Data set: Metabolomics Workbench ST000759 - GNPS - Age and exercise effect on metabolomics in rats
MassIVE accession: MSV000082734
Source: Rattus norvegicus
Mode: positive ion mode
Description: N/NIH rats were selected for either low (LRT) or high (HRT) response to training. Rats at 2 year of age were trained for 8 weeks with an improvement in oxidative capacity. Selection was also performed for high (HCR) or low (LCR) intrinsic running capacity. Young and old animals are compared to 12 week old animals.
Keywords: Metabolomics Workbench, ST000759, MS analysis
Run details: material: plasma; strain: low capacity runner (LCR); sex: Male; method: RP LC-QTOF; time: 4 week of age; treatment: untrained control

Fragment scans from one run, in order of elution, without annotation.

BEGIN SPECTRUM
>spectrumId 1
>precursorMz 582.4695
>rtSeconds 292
# m/e	INTENSITY
565.4053	100
413.3257	88
88.1126	68
431.3347	61
565.2380	11
129.0542	10
147.0634	10
547.4000	8
267.2739	6
285.2814	6
88.0778	5
563.5950	5
509.1829	4
547.4462	3
69.0347	3
431.3009	2
565.3649	2
59.0602	1
445.3588	1
END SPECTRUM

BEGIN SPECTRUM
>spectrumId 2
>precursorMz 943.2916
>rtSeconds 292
# m/e	INTENSITY
943.2821	100
309.2751	29
937.6097	17
937.9393	10
931.9216	8
177.1112	3
459.2711	3
371.2228	2
375.2013	2
459.3526	2
133.0858	2
283.1783	2
307.2584	2
308.2946	2
415.2515	2
308.2625	2
221.1330	1
916.5888	1
388.2513	1
310.2805	1
463.2505	1
89.0640	1
309.1879	1
239.1453	1
940.2783	1
327.2004	1
287.1463	1
719.3978	1
591.4521	1
564.3475	1
131.0674	1
285.1384	1
463.2364	1
461.2276	1
247.2316	1
934.6107	1
END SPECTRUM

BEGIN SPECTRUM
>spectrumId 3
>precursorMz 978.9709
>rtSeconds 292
# m/e	INTENSITY
978.9698	100
973.2969	12
309.2779	11
283.2594	7
961.7064	5
694.4547	5
133.0895	3
284.2630	3
693.4526	3
353.3108	2
221.1372	2
459.2821	2
694.4852	2
670.5015	2
961.7339	2
643.2738	2
547.4199	1
476.3016	1
419.2325	1
849.0295	1
656.3456	1
693.4849	1
307.2687	1
195.1197	1
967.6279	1
89.0606	1
END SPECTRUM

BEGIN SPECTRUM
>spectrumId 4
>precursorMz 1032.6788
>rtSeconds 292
# m/e	INTENSITY
1032.6732	100
309.2774	16
1026.9972	11
310.2842	3
740.5460	3
1026.6531	3
625.4046	2
828.5944	2
133.0851	2
177.1113	2
371.2323	1
564.3618	1
652.4898	1
503.2997	1
459.2729	1
784.5788	1
327.1992	1
723.5195	1
642.4253	1
1027.3383	1
476.3001	1
432.2704	1
608.3740	1
388.2554	1
221.1389	1
309.1846	1
520.3342	1
344.2342	1
824.4826	1
547.3323	1
1027.3066	1
680.5176	1
415.2462	1
283.1684	1
916.6443	1
595.3203	1
END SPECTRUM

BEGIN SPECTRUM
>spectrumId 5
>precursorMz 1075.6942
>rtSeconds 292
# m/e	INTENSITY
1075.6923	100
309.2770	12
1070.0256	8
643.2922	6
310.2846	3
1069.7103	3
1064.3507	2
455.3282	2
1069.9805	2
1070.3545	2
1070.3398	2
432.2805	1
1072.6221	1
459.2756	1
441.3646	1
455.3705	1
133.0908	1
353.3066	1
455.3578	1
547.3092	1
943.5010	1
415.2533	1
221.1348	1
177.1116	1
344.2207	1
1067.2528	1
433.2862	1
END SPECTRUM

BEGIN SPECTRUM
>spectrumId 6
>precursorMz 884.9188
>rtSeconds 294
# m/e	INTENSITY
884.9200	100
309.2766	30
879.2425	23
873.5673	9
310.2771	8
307.2661	6
133.0860	4
878.9051	4
879.5786	4
880.5713	3
177.1128	2
882.0820	2
878.9450	2
419.2263	2
520.3356	2
331.1737	2
311.2940	2
265.2495	1
609.4653	1
881.3643	1
876.4548	1
541.3864	1
822.8099	1
327.2011	1
459.3661	1
652.4875	1
606.4681	1
595.4152	1
353.2970	1
837.6761	1
837.6992	1
287.1515	1
415.2531	1
702.8093	1
END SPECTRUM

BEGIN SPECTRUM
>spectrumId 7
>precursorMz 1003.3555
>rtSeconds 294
# m/e	INTENSITY
309.2778	100
997.6531	51
997.9800	20
310.2794	17
740.5412	14
652.4996	12
415.2508	12
371.2260	11
133.0849	11
327.2007	10
696.5188	10
432.2791	9
177.1112	9
784.5641	8
997.3182	8
503.2989	8
476.3126	8
608.4644	7
388.2543	7
991.9678	6
283.1725	6
520.3312	6
459.2784	5
311.2868	5
441.3587	5
591.4495	4
1000.4385	4
353.3049	4
679.5004	4
547.3259	4
916.6425	4
785.5786	4
661.4860	4
564.3689	3
564.3445	3
89.0592	3
END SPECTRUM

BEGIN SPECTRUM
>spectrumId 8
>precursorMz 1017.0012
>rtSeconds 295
# m/e	INTENSITY
1016.9962	100
309.2780	28
1011.3210	15
1011.6558	7
310.2817	4
1010.9863	3
133.0851	2
1005.6692	2
177.1118	2
353.3045	1
419.2246	1
415.2535	1
459.2801	1
331.1731	1
1014.0831	1
283.1744	1
371.2270	1
696.5266	1
463.2476	1
1005.6384	1
432.2791	1
1013.7380	1
551.3062	1
652.5071	1
327.1934	1
1005.3151	1
309.1909	1
441.3547	1
221.1351	1
388.2552	1
740.5474	1
239.1444	1
375.1999	1
608.3809	1
635.4794	1
1005.9792	1
END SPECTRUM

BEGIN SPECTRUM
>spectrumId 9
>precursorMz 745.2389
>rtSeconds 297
# m/e	INTENSITY
309.2775	100
745.2428	65
740.9821	18
740.7341	17
310.2838	15
741.2354	14
133.0857	11
736.4857	10
736.9819	8
177.1133	7
608.4748	7
683.3962	7
89.0610	6
265.2462	5
371.2201	5
463.2523	5
239.1503	4
459.2801	4
327.2018	3
308.2921	3
221.1401	3
736.7122	3
727.4073	3
696.5090	3
353.2998	2
175.0907	2
520.3277	2
247.2444	2
507.2726	2
503.2964	2
283.1764	2
223.1509	2
266.2591	2
131.0750	2
419.2325	2
END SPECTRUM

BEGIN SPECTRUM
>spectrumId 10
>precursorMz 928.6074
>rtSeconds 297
# m/e	INTENSITY
928.6095	100
309.2782	38
922.9353	25
923.2729	13
696.5166	3
917.5933	3
133.0867	3
239.1475	2
651.5268	2
310.2839	2
327.2025	2
917.2667	2
177.1134	2
917.2523	2
335.2926	2
507.2844	2
283.1784	1
463.2693	1
265.2557	1
371.2246	1
331.1765	1
723.5070	1
221.1285	1
375.2015	1
273.2582	1
89.0604	1
307.2707	1
459.2726	1
547.4256	1
652.4800	1
910.5522	1
419.2174	1
175.0953	1
155.0680	1
310.2718	1
547.3210	1
END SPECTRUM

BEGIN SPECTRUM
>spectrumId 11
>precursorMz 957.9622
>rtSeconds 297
# m/e	INTENSITY
957.9572	100
309.2764	32
952.2817	18
952.6237	8
946.5993	3
310.2817	2
133.0851	2
177.1093	2
459.2843	2
551.3032	2
608.4655	2
946.9371	1
327.1992	1
353.3025	1
696.5276	1
89.0599	1
283.1723	1
441.2707	1
265.2472	1
564.3537	1
835.0776	1
441.3586	1
331.1650	1
463.2724	1
311.2845	1
157.0860	1
503.2774	1
485.3848	1
476.2989	1
371.2210	1
807.4546	1
432.2747	1
221.1384	1
265.1578	1
696.5034	1
507.2785	1
END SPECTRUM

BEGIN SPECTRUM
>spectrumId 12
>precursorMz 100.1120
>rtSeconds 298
# m/e	INTENSITY
55.0580	100
100.1147	96
83.0877	84
53.0428	5
54.8991	4
58.0680	2
END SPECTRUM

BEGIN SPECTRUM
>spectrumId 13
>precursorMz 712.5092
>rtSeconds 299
# m/e	INTENSITY
712.5059	100
309.2794	27
310.2783	13
88.1138	11
707.9662	5
708.2184	5
177.1128	3
133.0876	3
441.3657	3
608.4716	2
547.4046	2
463.2467	2
459.2787	2
239.1569	2
217.1097	1
283.1839	1
309.1930	1
89.0610	1
125.0522	1
59.0794	1
677.4448	1
59.0648	1
131.0701	1
END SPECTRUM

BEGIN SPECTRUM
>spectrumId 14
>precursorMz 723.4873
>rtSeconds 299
# m/e	INTENSITY
309.2768	100
102.1288	34
310.2841	24
719.2262	22
664.4675	14
718.9701	12
184.0706	11
714.9691	11
719.4769	10
621.3240	9
221.1375	7
353.3119	7
622.3201	7
133.0804	7
375.1983	6
714.9845	6
103.1322	6
327.1961	6
247.2423	6
133.0883	5
265.2545	5
504.3071	5
283.1678	4
663.2917	3
283.2666	3
177.1068	3
177.1129	3
137.0641	3
89.0624	3
157.0855	2
179.1180	2
311.2771	2
266.2474	2
463.2421	2
195.1213	2
155.0627	2
END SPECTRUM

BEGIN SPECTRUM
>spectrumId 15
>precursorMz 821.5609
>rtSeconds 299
# m/e	INTENSITY
309.2787	100
184.0709	60
815.8708	44
793.4692	35
793.5037	34
680.4718	29
804.5034	21
221.1378	21
311.2826	20
637.4614	19
431.2238	17
310.2780	16
308.2680	16
307.2514	15
603.3238	14
133.0885	12
219.1714	11
385.2717	11
339.2877	10
761.5058	10
759.7463	10
739.5168	10
177.1156	10
431.2463	8
339.2789	7
310.2979	7
307.2642	5
134.0880	4
END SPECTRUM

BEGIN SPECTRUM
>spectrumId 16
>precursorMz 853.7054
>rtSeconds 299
# m/e	INTENSITY
541.3911	100
853.7000	77
836.6732	32
576.5046	9
175.1325	7
233.1741	5
291.2172	4
117.0914	2
349.2580	2
407.2990	2
836.5474	2
575.5150	1
575.4932	1
115.0776	1
59.0510	1
836.5084	1
465.3369	1
END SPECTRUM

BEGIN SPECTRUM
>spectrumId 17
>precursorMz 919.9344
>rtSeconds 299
# m/e	INTENSITY
919.9368	100
517.3447	67
309.2770	36
486.3680	22
914.2475	20
283.2671	17
177.1114	10
133.0866	8
551.2933	6
523.2762	5
243.1239	4
914.5963	4
357.1879	4
518.3593	3
283.1780	3
283.2520	2
283.1621	2
914.2783	2
888.9440	2
858.1921	2
89.0613	2
457.3388	1
425.3329	1
284.2711	1
END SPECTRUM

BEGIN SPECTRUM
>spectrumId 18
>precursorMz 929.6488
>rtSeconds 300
# m/e	INTENSITY
309.2776	100
923.9437	50
924.2752	36
310.2842	27
918.2584	14
133.0864	12
311.2869	9
177.1118	8
415.2516	8
918.5916	7
459.2772	6
547.4343	6
327.1995	5
787.5793	5
463.2509	5
476.3126	5
921.3293	5
371.2234	4
485.3662	4
221.1447	4
441.3602	4
923.6085	4
283.1725	4
195.1234	4
375.1952	4
926.6542	3
432.2860	3
765.4460	3
912.5870	3
564.4594	3
552.3145	3
853.4540	3
503.3970	3
328.2033	3
696.5239	3
265.2542	2
END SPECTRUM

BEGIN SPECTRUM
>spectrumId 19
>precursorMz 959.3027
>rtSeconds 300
# m/e	INTENSITY
959.3020	100
309.2775	36
953.6299	14
953.9636	7
310.2843	7
953.2892	5
947.9486	5
696.5220	5
740.5516	4
415.2524	4
476.2989	4
371.2269	4
133.0846	3
177.1122	3
327.1977	3
608.4710	3
459.2782	3
828.5969	3
784.5802	3
432.2830	3
591.3563	3
309.1969	2
283.1729	2
311.2878	2
564.3700	2
388.2613	2
551.3032	2
652.4900	2
547.3970	2
591.4463	2
635.4734	2
947.6374	2
335.2971	1
441.3535	1
353.3086	1
265.1645	1
END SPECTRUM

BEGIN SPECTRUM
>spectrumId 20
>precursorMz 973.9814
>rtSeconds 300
# m/e	INTENSITY
973.9734	100
309.2780	28
968.3019	13
968.6356	6
310.2819	6
459.2844	5
652.4885	4
740.5444	4
696.5132	4
327.2014	4
784.5797	3
177.1117	3
476.2983	3
283.1753	3
463.2582	2
967.9742	2
371.2279	2
547.4186	2
520.3230	2
133.0860	2
432.2802	2
344.2262	2
591.4418	2
388.2592	2
608.4571	1
815.4736	1
445.2393	1
970.8895	1
564.4343	1
415.2605	1
767.5500	1
89.0600	1
311.2801	1
828.6056	1
265.1554	1
441.3606	1
END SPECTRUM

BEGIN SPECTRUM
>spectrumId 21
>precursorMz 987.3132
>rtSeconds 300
# m/e	INTENSITY
987.3086	100
309.2777	23
981.6321	12
927.4879	4
981.9720	3
696.5222	3
177.1106	2
371.2274	2
353.3027	2
133.0842	2
608.4695	2
975.9809	1
976.2918	1
507.2861	1
727.4854	1
984.1500	1
283.1813	1
895.5018	1
310.2929	1
476.3043	1
415.2591	1
503.3091	1
459.2893	1
375.2115	1
981.6680	1
980.7577	1
975.9412	1
976.2675	1
287.1511	1
327.1997	1
503.2965	1
221.1378	1
441.3583	1
432.2698	1
419.2175	1
740.5439	1
END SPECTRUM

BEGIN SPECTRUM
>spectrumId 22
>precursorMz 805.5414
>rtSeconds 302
# m/e	INTENSITY
805.5463	100
414.2680	37
413.2618	26
415.2721	22
732.4575	9
770.5385	6
552.3406	6
788.5246	6
770.5020	6
352.1831	5
787.5959	5
770.4752	5
133.0856	4
184.0717	4
309.2815	4
334.1754	4
311.3028	4
796.9963	3
788.5040	3
622.4806	3
415.2516	3
219.1754	2
788.4792	2
195.1176	2
746.4720	2
746.5106	2
788.5463	2
334.1677	1
END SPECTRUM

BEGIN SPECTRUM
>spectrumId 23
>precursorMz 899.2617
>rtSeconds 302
# m/e	INTENSITY
899.2581	100
309.2773	38
893.5870	20
893.9134	7
888.2369	6
133.0851	4
463.2523	3
283.1744	3
331.1748	3
247.2414	2
887.9137	2
740.5242	2
327.1941	2
175.0960	2
310.2901	2
307.1789	2
177.1096	1
432.2695	1
372.2313	1
503.2787	1
221.1383	1
89.0585	1
265.2497	1
457.2721	1
893.5341	1
371.2448	1
199.0985	1
335.2923	1
727.4411	1
269.1337	1
595.3467	1
243.1204	1
111.0451	1
100.1152	1
397.2297	1
375.1972	1
END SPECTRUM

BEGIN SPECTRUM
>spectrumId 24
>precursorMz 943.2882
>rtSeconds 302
# m/e	INTENSITY
943.2831	100
309.2790	40
937.6110	17
937.9376	9
133.0848	3
882.0102	3
177.1115	2
931.9215	2
679.4902	2
740.5491	2
459.2935	2
283.1735	2
683.4861	2
327.2025	1
310.2887	1
432.2732	1
883.5168	1
441.3500	1
463.2418	1
371.2181	1
937.5291	1
932.2696	1
265.2524	1
221.1450	1
445.2419	1
89.0595	1
547.4152	1
723.5007	1
375.1843	1
652.4057	1
311.2829	1
520.3321	1
507.2627	1
485.3759	1
476.2870	1
265.1722	1
END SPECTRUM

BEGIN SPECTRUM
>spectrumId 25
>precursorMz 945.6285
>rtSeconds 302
# m/e	INTENSITY
945.6272	100
309.2770	28
939.9484	9
310.2828	7
697.5241	5
133.0861	5
652.4991	4
696.5165	4
432.2754	4
344.2249	4
520.3303	4
939.6173	4
327.1974	3
415.2578	3
389.2504	3
388.2544	3
476.3019	3
940.2796	3
459.2807	2
698.5475	2
635.4634	2
608.4574	2
784.5736	2
175.0870	2
177.1152	2
265.1621	2
372.2245	2
609.4665	2
564.3559	2
311.2929	2
328.2065	2
445.2482	2
222.1389	2
564.4540	2
287.1492	2
828.0723	1
END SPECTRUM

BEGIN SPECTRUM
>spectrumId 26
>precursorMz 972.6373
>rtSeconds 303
# m/e	INTENSITY
972.6350	100
309.2785	35
966.9597	18
967.2952	12
961.6183	6
961.2824	4
415.2529	3
310.2789	3
432.2827	3
133.0860	3
936.4684	2
564.4414	2
177.1114	2
966.9219	2
784.5832	2
441.3579	2
327.2007	2
265.2531	2
551.2995	2
375.1894	1
955.6041	1
283.1720	1
485.3799	1
353.2975	1
683.4584	1
419.2225	1
221.1368	1
815.5134	1
696.5149	1
89.0617	1
569.3099	1
969.5928	1
520.3283	1
371.2268	1
388.2456	1
679.4884	1
END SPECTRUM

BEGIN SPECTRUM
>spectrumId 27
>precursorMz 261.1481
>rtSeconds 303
# m/e	INTENSITY
98.9773	100
141.0388	82
201.1118	51
141.0038	32
140.0042	32
200.9772	25
220.0904	20
160.0405	17
99.9764	13
201.0709	13
197.0821	13
102.1298	5
END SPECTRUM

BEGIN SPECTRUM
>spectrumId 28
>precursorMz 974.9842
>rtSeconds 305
# m/e	INTENSITY
974.9765	100
309.2781	24
310.2811	7
969.3163	6
741.5566	5
740.5463	5
371.2245	4
969.2915	4
283.1727	3
311.2874	3
432.2853	3
133.0875	3
969.6398	3
968.9609	3
476.3008	2
177.1091	2
972.6044	2
971.6450	2
873.6081	2
310.2951	2
852.7864	2
389.2447	1
485.3801	1
477.3219	1
89.0627	1
970.6246	1
327.2057	1
388.2610	1
353.3011	1
349.1904	1
307.2656	1
134.0893	1
415.2445	1
331.1764	1
269.1302	1
969.0444	1
END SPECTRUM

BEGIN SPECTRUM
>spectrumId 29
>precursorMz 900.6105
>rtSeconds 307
# m/e	INTENSITY
900.6054	100
309.2793	20
623.4971	12
894.9238	7
310.2817	4
564.4389	3
608.4634	3
895.2598	2
883.5610	2
635.4609	2
100.1119	2
327.2003	2
283.1749	2
177.1119	2
133.0835	2
894.5753	2
520.3305	2
371.2280	2
815.4390	2
375.1860	1
897.7786	1
652.4858	1
415.2495	1
679.5005	1
353.2984	1
771.5084	1
335.2916	1
344.2321	1
889.5831	1
503.3004	1
894.6014	1
696.5190	1
889.2205	1
842.6180	1
388.2557	1
784.5963	1
END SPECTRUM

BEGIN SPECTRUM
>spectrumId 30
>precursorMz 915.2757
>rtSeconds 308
# m/e	INTENSITY
915.2756	100
309.2770	32
909.5978	21
696.5233	7
898.3602	6
310.2814	6
909.9285	4
371.2245	4
683.3950	3
133.0869	3
903.9240	3
906.8515	3
903.5901	3
652.5023	3
283.1675	3
459.2751	2
520.3196	2
608.4588	2
432.2712	2
307.2612	2
311.2760	2
177.1129	2
897.5819	2
859.5682	2
265.2570	2
595.3225	2
639.3771	2
327.2115	1
909.2831	1
842.2784	1
652.5340	1
221.1359	1
591.4231	1
547.4216	1
300.1980	1
507.2898	1
END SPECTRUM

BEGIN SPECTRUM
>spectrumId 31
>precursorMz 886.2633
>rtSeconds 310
# m/e	INTENSITY
886.2588	100
309.2789	48
626.5192	18
880.5752	17
310.2778	7
880.9022	7
625.5306	6
371.2315	6
388.2485	5
608.4758	4
133.0858	4
872.6391	4
327.1873	4
683.4644	4
89.0620	4
599.4995	4
415.2517	4
459.2831	3
591.4420	3
476.2906	3
353.3019	3
880.2487	3
880.2913	3
696.5209	3
652.5078	3
608.5054	2
883.5929	2
564.4374	2
283.1737	2
547.4259	2
503.3169	2
784.5559	2
344.2190	2
609.4877	2
599.5352	2
564.4643	2
END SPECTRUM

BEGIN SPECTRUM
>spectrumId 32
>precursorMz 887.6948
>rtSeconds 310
# m/e	INTENSITY
603.4085	100
627.5379	83
309.2812	67
88.1109	56
271.0190	39
310.2822	37
625.5157	33
608.4668	33
627.5079	31
870.6415	30
802.5309	27
371.2218	25
881.9085	25
856.4832	22
827.4434	22
789.4896	21
870.6549	19
884.8961	17
870.6879	17
723.5353	15
625.4999	14
177.1135	13
603.3857	12
882.2173	11
283.1725	10
610.5230	9
133.0861	9
88.0776	7
309.1898	7
303.2350	7
184.0685	5
END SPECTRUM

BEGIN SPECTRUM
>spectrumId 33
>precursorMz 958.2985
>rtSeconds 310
# m/e	INTENSITY
958.2968	100
898.4894	39
309.2761	25
952.6287	12
898.4535	12
310.2900	11
949.6553	11
896.4455	11
133.0838	6
307.2637	6
896.4768	5
365.9501	4
177.1150	4
898.5181	4
463.2328	3
949.6061	2
896.2917	2
221.1387	2
947.2915	1
898.4185	1
375.1899	1
696.4995	1
265.1635	1
END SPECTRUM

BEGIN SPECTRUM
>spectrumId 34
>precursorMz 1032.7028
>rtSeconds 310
# m/e	INTENSITY
309.2791	100
283.2665	100
1024.1614	59
371.2327	53
1024.2461	29
133.0837	28
311.3029	27
312.2916	22
283.1856	21
1027.0057	20
723.5448	16
177.1060	16
310.2816	16
307.2663	16
375.1973	12
327.2020	11
1026.9830	10
996.6010	10
939.7652	9
END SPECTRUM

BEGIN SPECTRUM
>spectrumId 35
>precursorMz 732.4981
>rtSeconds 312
# m/e	INTENSITY
732.5089	100
309.2780	39
726.8275	20
307.2654	18
133.0852	7
547.3312	5
727.1586	5
184.0746	5
507.2839	4
700.5393	3
89.0574	3
310.2838	3
307.2508	3
650.4657	3
371.2263	2
177.1095	2
595.3225	2
419.2279	2
415.2436	2
163.1478	2
95.0870	2
175.0982	2
109.0976	2
87.0422	2
614.1811	2
476.3268	1
441.3621	1
397.2393	1
333.2791	1
310.2985	1
263.2315	1
245.2307	1
547.3085	1
415.2603	1
327.2087	1
265.2586	1
END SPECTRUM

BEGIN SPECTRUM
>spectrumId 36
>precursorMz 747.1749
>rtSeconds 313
# m/e	INTENSITY
747.1772	100
309.2796	56
741.8358	29
307.2635	23
741.4901	16
333.2727	8
741.5159	7
133.0860	6
463.2456	6
309.1869	4
177.1104	4
476.3051	4
415.2484	4
353.2291	3
715.4992	3
310.2779	3
184.0674	3
89.0575	3
283.1651	3
263.2309	3
239.1400	3
308.2594	2
738.5397	2
133.1005	1
520.3224	1
375.2092	1
73.0665	1
291.2545	1
287.1477	1
89.0726	1
END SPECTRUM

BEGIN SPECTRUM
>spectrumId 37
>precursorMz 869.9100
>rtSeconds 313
# m/e	INTENSITY
869.9119	100
309.2784	45
864.2352	21
310.2777	5
507.2966	5
133.0830	4
864.5764	4
858.5628	3
858.8553	3
740.5491	3
265.2507	3
782.5515	2
419.2256	2
221.1464	2
723.5169	2
375.2079	2
89.0595	2
344.2199	2
331.1709	2
503.3101	2
479.3782	2
415.2571	2
184.0765	2
862.9841	2
858.9008	2
811.5882	2
309.3123	1
155.0702	1
239.1509	1
463.2552	1
441.3636	1
195.1157	1
309.1894	1
305.1548	1
END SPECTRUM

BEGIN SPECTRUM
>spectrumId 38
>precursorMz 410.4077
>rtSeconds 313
# m/e	INTENSITY
410.4113	100
150.0276	80
393.2950	73
151.0300	56
149.0211	56
393.2788	51
393.3189	36
59.0622	34
167.0314	21
57.0756	18
393.2225	14
168.0412	9
281.1617	9
246.1356	8
88.1181	8
127.0882	8
196.1290	8
109.0652	7
169.0284	7
169.0413	7
84.0821	7
121.0307	6
99.0481	5
150.0618	4
323.2068	3
196.1449	3
71.0915	2
END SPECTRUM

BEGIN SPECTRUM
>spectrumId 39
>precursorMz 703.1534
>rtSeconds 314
# m/e	INTENSITY
184.0725	100
703.1477	62
309.2780	27
185.0751	21
307.2614	19
697.4744	13
643.2931	10
125.0003	5
186.0736	5
133.0859	4
310.2889	3
697.7963	3
643.2746	2
265.2582	2
351.2913	2
86.0976	2
89.0589	2
177.1133	2
700.9158	2
308.2621	1
697.5142	1
415.2457	1
641.1255	1
283.1686	1
221.1395	1
87.1029	1
111.0463	1
692.1399	1
133.0980	1
287.1465	1
END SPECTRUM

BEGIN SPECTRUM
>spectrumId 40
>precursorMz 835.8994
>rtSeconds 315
# m/e	INTENSITY
835.8977	100
309.2781	56
830.2245	13
830.5532	9
310.2823	6
133.0858	3
503.3026	3
177.1095	3
184.0728	3
652.5573	3
353.2984	2
776.5823	2
371.2274	2
775.4623	2
507.2694	2
415.2568	2
740.5602	2
652.3871	2
833.2307	1
459.2798	1
551.2966	1
639.3756	1
608.4695	1
748.5515	1
265.2517	1
419.2182	1
441.3439	1
388.2681	1
432.2606	1
463.2512	1
696.5234	1
221.1359	1
652.5328	1
608.4037	1
595.3291	1
828.5848	1
END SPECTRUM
